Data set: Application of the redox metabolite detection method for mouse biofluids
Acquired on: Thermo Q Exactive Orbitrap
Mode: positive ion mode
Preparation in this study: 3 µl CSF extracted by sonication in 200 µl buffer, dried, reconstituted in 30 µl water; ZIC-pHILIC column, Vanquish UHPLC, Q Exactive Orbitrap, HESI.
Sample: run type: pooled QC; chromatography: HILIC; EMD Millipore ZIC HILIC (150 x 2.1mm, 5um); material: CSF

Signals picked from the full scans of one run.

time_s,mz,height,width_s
8,114.091,8.3e5,15
11,185.153,3.4e4,63
15,74.096,4.1e7,8
16,74.113,1.3e5,20
21,74.096,3.9e7,5
21,130.159,1.7e6,9
24,114.091,7.3e5,6
28,74.096,3.0e7,8
31,114.091,7.0e5,47
36,74.096,2.7e7,24
36,130.159,2.0e6,8
36,98.984,5.1e4,206
40,102.128,1.4e6,35
43,75.102,3.4e4,14
46,825.770,3.5e4,109
48,865.801,3.4e4,134
51,74.114,5.5e4,29
54,797.739,3.5e4,184
64,74.096,1.8e7,17
64,130.159,2.8e6,39
64,614.482,3.4e4,38
70,74.099,1.2e5,9
72,74.096,1.4e7,8
73,436.303,3.4e4,84
75,74.096,1.5e7,12
76,102.128,8.8e5,23
82,74.096,1.4e7,14
82,114.091,6.1e5,26
88,339.311,6.3e4,72
96,140.118,3.4e4,298
97,74.096,1.1e7,30
107,75.100,4.0e5,9
108,702.211,6.7e4,11
108,776.230,5.7e4,9
110,628.193,7.0e4,11
110,703.212,6.2e4,9
110,554.175,5.7e4,11
110,297.082,4.9e4,15
110,445.119,4.4e4,15
110,778.229,3.7e4,8
111,371.100,8.8e4,12
111,850.249,4.2e4,11
113,611.183,6.6e4,33
114,449.348,4.0e5,14
114,684.201,8.6e4,27
114,442.037,7.8e4,11
114,223.063,6.6e4,20
114,389.111,3.7e4,12
114,468.974,3.5e4,11
116,393.285,5.4e5,12
116,376.259,1.8e5,12
116,421.317,1.2e5,14
116,454.958,3.5e4,8
117,758.220,5.2e4,29
119,237.196,2.1e5,89
119,448.349,3.4e4,12
120,130.159,1.1e6,12
126,74.096,8.0e6,6
128,130.159,1.0e6,8
128,113.060,6.8e4,26
128,238.199,4.6e4,39
128,219.122,3.6e4,9
128,217.107,3.5e4,48
128,236.149,3.4e4,11
128,236.059,3.3e4,227
131,74.096,9.1e6,8
132,238.099,8.3e6,12
132,114.091,6.3e5,42
132,102.128,6.1e5,38
134,130.159,9.9e5,6
134,244.190,8.1e4,11
134,220.088,3.6e4,12
135,74.096,8.4e6,11
135,125.015,1.8e5,17
135,254.094,1.5e5,20
135,226.180,1.1e5,14
135,400.253,3.7e4,257
137,207.057,2.7e5,15
137,436.341,2.0e5,208
137,179.062,8.7e4,15
137,127.012,4.8e4,20
137,432.280,3.5e4,9
138,224.083,1.7e6,12
138,388.253,5.7e4,11
141,230.065,7.9e4,9
141,344.227,7.4e4,11
141,256.091,5.2e4,17
143,218.066,8.2e4,9
144,74.096,6.7e6,6
144,283.175,5.0e4,8
146,241.133,1.9e5,12
146,300.201,8.4e4,9
146,235.099,6.5e4,12
146,325.102,3.3e4,6
147,239.066,9.5e5,8
147,192.159,4.5e5,8
147,239.148,3.0e5,6
147,283.030,9.3e4,6
147,238.082,8.3e4,8
147,256.175,8.3e4,6
